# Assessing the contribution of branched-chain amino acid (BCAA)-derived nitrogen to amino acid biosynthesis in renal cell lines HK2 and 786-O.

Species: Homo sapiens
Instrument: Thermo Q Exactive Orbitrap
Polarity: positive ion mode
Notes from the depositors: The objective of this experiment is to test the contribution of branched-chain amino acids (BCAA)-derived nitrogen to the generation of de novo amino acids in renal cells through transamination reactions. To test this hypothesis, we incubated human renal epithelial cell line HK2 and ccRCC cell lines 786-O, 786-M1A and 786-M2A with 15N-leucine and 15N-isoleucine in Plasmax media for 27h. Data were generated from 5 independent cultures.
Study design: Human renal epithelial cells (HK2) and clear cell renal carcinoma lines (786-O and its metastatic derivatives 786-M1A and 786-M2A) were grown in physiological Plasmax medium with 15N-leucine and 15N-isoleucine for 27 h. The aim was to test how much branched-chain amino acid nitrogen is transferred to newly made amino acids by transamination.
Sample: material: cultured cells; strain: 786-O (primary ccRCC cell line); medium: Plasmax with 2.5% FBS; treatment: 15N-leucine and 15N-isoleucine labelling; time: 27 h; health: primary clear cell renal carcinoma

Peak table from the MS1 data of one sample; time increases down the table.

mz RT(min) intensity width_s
192.086 6.54 3.4e5 16
154.133 6.54 3.3e5 17
203.102 6.54 2.5e5 11
328.189 6.57 2.6e6 39
213.098 6.57 2.6e6 63
104.070 6.57 2.5e6 9
114.091 6.57 2.1e6 14
143.081 6.57 1.3e6 30
261.183 6.57 7.4e5 12
208.081 6.57 5.3e5 17
242.186 6.57 4.8e5 17
173.128 6.57 4.4e5 52
280.148 6.57 3.0e5 10
86.060 6.57 2.8e5 14
152.056 6.59 3.3e5 10
128.143 6.61 1.8e6 19
113.103 6.61 1.4e6 16
190.071 6.61 7.0e5 19
163.071 6.61 6.4e5 12
256.201 6.61 5.5e5 32
113.139 6.61 4.6e5 9
180.101 6.61 2.7e5 17
113.123 6.61 2.7e5 7
113.097 6.61 2.6e5 12
139.123 6.63 8.3e5 12
240.149 6.63 4.8e5 24
198.010 6.63 3.7e5 34
212.058 6.63 2.9e5 11
197.201 6.63 2.6e5 15
116.143 6.63 2.6e5 11
113.104 6.65 1.0e6 7
716.023 6.65 5.1e5 35
247.157 6.65 3.3e5 16
262.175 6.65 2.5e5 19
113.115 6.67 3.3e5 6
283.212 6.69 4.5e5 19
287.043 6.71 5.8e5 24
603.064 6.71 5.3e5 25
120.102 6.71 2.7e5 17
196.144 6.73 7.3e5 12
718.020 6.73 6.7e5 35
722.014 6.73 3.2e5 29
212.118 6.73 2.6e5 17
198.169 6.75 3.7e5 11
551.060 6.75 3.7e5 15
714.026 6.75 3.2e5 36
229.154 6.75 2.9e5 16
198.168 6.75 2.8e5 11
338.049 6.77 2.6e6 27
501.053 6.77 2.2e6 29
448.050 6.77 1.5e6 30
199.157 6.77 6.1e5 12
720.017 6.77 5.4e5 36
179.040 6.77 5.2e5 27
198.152 6.77 3.0e5 9
200.166 6.77 2.9e5 14
343.005 6.77 2.7e5 24
606.060 6.77 2.4e5 14
83.060 6.79 2.5e6 20
102.127 6.79 2.0e6 17
122.076 6.79 1.7e6 5
658.065 6.79 6.2e5 25
198.149 6.79 5.2e5 7
395.046 6.79 4.7e5 25
664.056 6.79 3.0e5 19
495.062 6.81 7.5e5 25
198.150 6.81 4.3e5 11
656.067 6.81 4.0e5 21
499.056 6.84 2.9e6 29
446.053 6.84 2.5e6 27
444.056 6.84 2.1e6 27
212.175 6.84 2.1e6 14
721.053 6.84 1.1e6 27
503.050 6.84 1.1e6 25
393.049 6.84 9.8e5 27
391.052 6.84 9.6e5 29
660.061 6.84 8.0e5 24
450.047 6.84 6.9e5 22
283.049 6.84 5.4e5 26
550.062 6.84 4.2e5 25
505.047 6.84 3.9e5 22
723.050 6.84 3.0e5 25
278.207 6.84 2.5e5 20
340.046 6.86 2.3e6 24
497.059 6.86 2.1e6 29
707.074 6.86 1.8e6 26
122.066 6.86 1.4e6 10
336.052 6.86 1.3e6 29
342.043 6.86 9.7e5 26
285.046 6.86 8.5e5 29
442.059 6.86 8.4e5 25
605.062 6.86 8.2e5 29
552.059 6.86 7.8e5 25
607.059 6.86 7.7e5 26
554.056 6.86 6.4e5 25
177.043 6.86 6.3e5 30
662.059 6.86 5.3e5 26
609.056 6.86 4.8e5 20
148.603 6.86 2.5e5 9
553.057 6.88 4.8e5 25
389.055 6.88 4.0e5 26
79.229 6.88 2.4e5 22
193.133 6.90 2.5e5 10
166.070 6.92 3.7e5 9
122.119 6.94 1.1e6 26
127.123 6.94 4.9e5 16
134.081 6.96 2.0e6 17
144.063 6.96 1.4e6 31
148.077 6.96 4.8e5 11
87.044 6.96 3.6e5 14
291.121 6.96 2.6e5 6
122.087 6.98 2.2e6 16
122.071 6.98 1.1e6 10
162.090 6.98 1.1e6 11
419.077 6.98 6.3e5 12
90.055 6.98 4.2e5 6
162.132 7.00 2.1e6 14
214.090 7.00 1.8e6 12
403.202 7.00 2.4e5 17
162.055 7.02 1.3e6 6
329.145 7.02 7.4e5 10
189.123 7.02 5.3e5 6
226.054 7.02 4.5e5 10
254.123 7.02 4.0e5 24
297.203 7.02 3.7e5 42
214.099 7.02 3.6e5 7
196.080 7.02 3.0e5 14
162.070 7.02 2.8e5 11
250.144 7.04 3.3e6 14
273.122 7.04 2.4e6 17
114.091 7.04 2.1e6 19
170.092 7.04 1.1e6 15
380.199 7.04 8.5e5 9
272.126 7.04 8.2e5 16
220.129 7.04 5.8e5 11
355.236 7.04 5.6e5 14
310.130 7.04 4.6e5 7
379.203 7.04 3.8e5 9
358.106 7.04 3.6e5 9
275.280 7.04 3.6e5 10
236.112 7.04 3.4e5 10
315.157 7.06 2.7e6 21
122.088 7.06 1.1e6 24
122.045 7.06 1.0e6 9
122.043 7.06 7.7e5 17
360.212 7.06 5.8e5 9
98.984 7.06 5.4e5 12
123.044 7.06 5.0e5 16
333.030 7.06 4.7e5 10
167.128 7.06 4.4e5 11
122.117 7.08 1.5e6 11
122.091 7.08 9.9e5 31
201.123 7.08 6.7e5 27
195.088 7.08 5.6e5 14
187.107 7.08 4.7e5 15
122.058 7.08 4.5e5 14
280.186 7.08 4.2e5 12
240.142 7.08 3.6e5 5
123.078 7.11 2.9e6 14
296.163 7.11 1.6e6 40
117.067 7.11 1.3e6 36
218.186 7.11 1.0e6 19
117.074 7.11 9.5e5 30
122.095 7.13 2.3e6 16
164.119 7.13 1.3e6 29
123.087 7.13 1.2e6 24
162.095 7.13 9.9e5 16
382.163 7.13 7.7e5 12
291.171 7.13 6.4e5 12
116.604 7.13 4.1e5 12
80.948 7.13 3.9e5 11
143.117 7.13 3.5e5 5
83.060 7.15 2.6e6 16
162.102 7.15 2.4e6 20
122.067 7.15 2.3e6 15
162.170 7.15 1.6e6 16
159.131 7.15 1.5e6 40
165.054 7.15 1.5e6 17
162.097 7.15 1.2e6 7
165.120 7.15 4.8e5 20
316.161 7.15 4.1e5 15
81.044 7.15 3.5e5 11
296.199 7.17 3.0e6 47
136.075 7.17 2.4e6 27
162.088 7.17 2.0e6 12
122.066 7.17 1.2e6 7
162.083 7.17 6.5e5 6
379.181 7.17 4.7e5 10
122.061 7.17 3.8e5 24
314.190 7.19 5.9e5 7
270.180 7.19 5.5e5 36
139.017 7.19 4.4e5 17
147.044 7.19 3.1e5 14
156.601 7.21 1.9e6 34
295.104 7.21 4.6e5 6
160.640 7.21 4.2e5 10
200.058 7.23 1.3e6 16
103.039 7.23 7.6e5 21
319.233 7.23 6.7e5 32
102.127 7.23 6.6e5 125
